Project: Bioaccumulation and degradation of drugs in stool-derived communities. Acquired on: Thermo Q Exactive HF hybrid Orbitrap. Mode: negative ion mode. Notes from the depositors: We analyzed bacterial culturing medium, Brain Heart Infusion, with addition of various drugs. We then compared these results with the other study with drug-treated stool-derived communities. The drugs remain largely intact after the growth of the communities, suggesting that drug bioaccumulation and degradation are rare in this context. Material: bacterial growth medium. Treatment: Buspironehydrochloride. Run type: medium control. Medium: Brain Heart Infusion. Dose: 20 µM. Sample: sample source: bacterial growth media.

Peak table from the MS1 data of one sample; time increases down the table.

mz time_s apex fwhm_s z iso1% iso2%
188.949 44 1.1e6 3 - - -
157.011 44 4.6e5 3 - - -
269.078 44 3.1e5 4 - - -
186.045 44 3.0e5 3 - - -
320.074 44 2.7e5 4 - - -
290.009 44 1.9e5 5 - - -
280.130 44 1.8e5 5 - - -
417.199 44 1.5e5 6 - - -
343.126 44 1.5e5 4 - - -
306.094 44 1.4e5 5 - - -
209.066 44 4.2e5 3 - - -
255.062 44 2.0e5 4 - - -
352.118 44 1.4e5 7 - - -
100.076 44 1.4e5 2 - - -
229.952 44 1.4e5 2 - - -
125.035 45 4.8e5 5 - - -
292.115 45 4.0e5 3 - - -
179.001 45 2.6e5 5 - - -
144.959 45 2.3e5 3 - - -
99.008 45 1.9e5 4 - - -
102.055 45 1.8e5 3 - - -
362.993 45 1.8e5 2 - - -
291.200 45 1.7e5 9 - - -
91.054 45 1.7e5 5 - - -
242.093 45 1.7e5 6 - - -
195.811 45 1.5e5 8 - - -
254.013 45 1.4e5 5 - - -
102.027 45 1.3e5 4 - - -
251.015 45 1.3e5 5 - - -
83.013 45 1.3e5 4 - - -
205.009 45 1.2e5 7 - - -
218.013 45 1.0e6 3 - - -
175.061 45 6.9e5 7 - - -
216.056 45 5.4e5 3 - - -
175.097 45 4.6e5 3 - - -
268.060 45 3.3e5 4 - - -
286.120 45 2.9e5 5 - - -
112.040 45 2.0e5 4 - - -
195.086 45 1.5e5 6 - - -
289.121 45 1.3e5 9 - - -
335.974 45 1.2e5 2 - - -
119.034 45 1.2e6 4 - - -
332.125 45 3.3e5 5 - - -
184.097 45 3.3e5 5 - - -
246.078 45 3.3e5 6 - - -
152.035 45 3.0e5 5 - - -
277.184 45 2.3e5 5 - - -
170.045 45 2.3e5 5 - - -
385.188 45 1.6e5 4 - - -
368.219 45 1.6e5 8 - - -
267.069 45 1.5e5 3 - - -
207.008 45 1.3e5 13 - - -
157.008 45 1.2e5 4 - - -
94.994 46 1.1e6 6 - - -
250.072 46 8.5e5 4 1 10 -
71.013 46 6.0e5 3 - - -
246.067 46 6.0e5 3 - - -
527.252 46 4.8e5 5 1 37 -
290.034 46 4.1e5 5 - - -
303.125 46 4.1e5 3 - - -
208.061 46 3.9e5 5 - - -
155.011 46 3.6e5 4 - - -
342.172 46 2.6e5 3 - - -
159.007 46 2.4e5 7 - - -
249.098 46 2.3e5 3 - - -
231.068 46 1.7e5 4 - - -
470.210 46 1.4e5 2 - - -
305.216 46 1.3e5 8 - - -
250.109 46 8.7e5 4 1 15 -
243.099 46 4.1e5 8 - - -
112.962 46 3.4e5 5 - - -
147.026 46 3.1e5 4 - - -
190.018 46 2.5e5 7 - - -
386.198 46 2.2e5 5 - - -
87.044 47 8.2e5 2 - - -
245.093 47 6.0e5 4 1 19 -
411.103 47 3.6e5 3 - - -
162.839 47 3.4e5 4 - - -
216.930 47 3.4e5 2 - - -
127.000 47 3.4e5 8 - - -
160.841 47 3.3e5 5 - - -
289.141 47 2.5e5 3 - - -
343.924 47 1.9e5 5 - - -
80.964 47 1.7e5 2 - - -
145.031 47 1.6e5 3 - - -
434.198 47 1.5e5 2 - - -
223.009 47 1.3e5 3 - - -
173.056 47 2.2e5 2 - - -
230.960 47 2.0e5 2 - - -
345.921 47 1.6e5 5 - - -
174.077 47 1.4e6 2 - - -
253.002 47 1.2e6 4 1 12 -
315.156 47 1.6e5 7 - - -
376.157 48 1.1e6 3 1 25 -
251.070 48 7.1e5 5 - - -
255.135 48 6.3e5 5 1 17 -
201.088 48 6.2e5 5 - - -
366.166 48 4.2e5 3 - - -
317.126 48 3.6e5 4 - - -
297.075 48 3.4e5 5 - - -
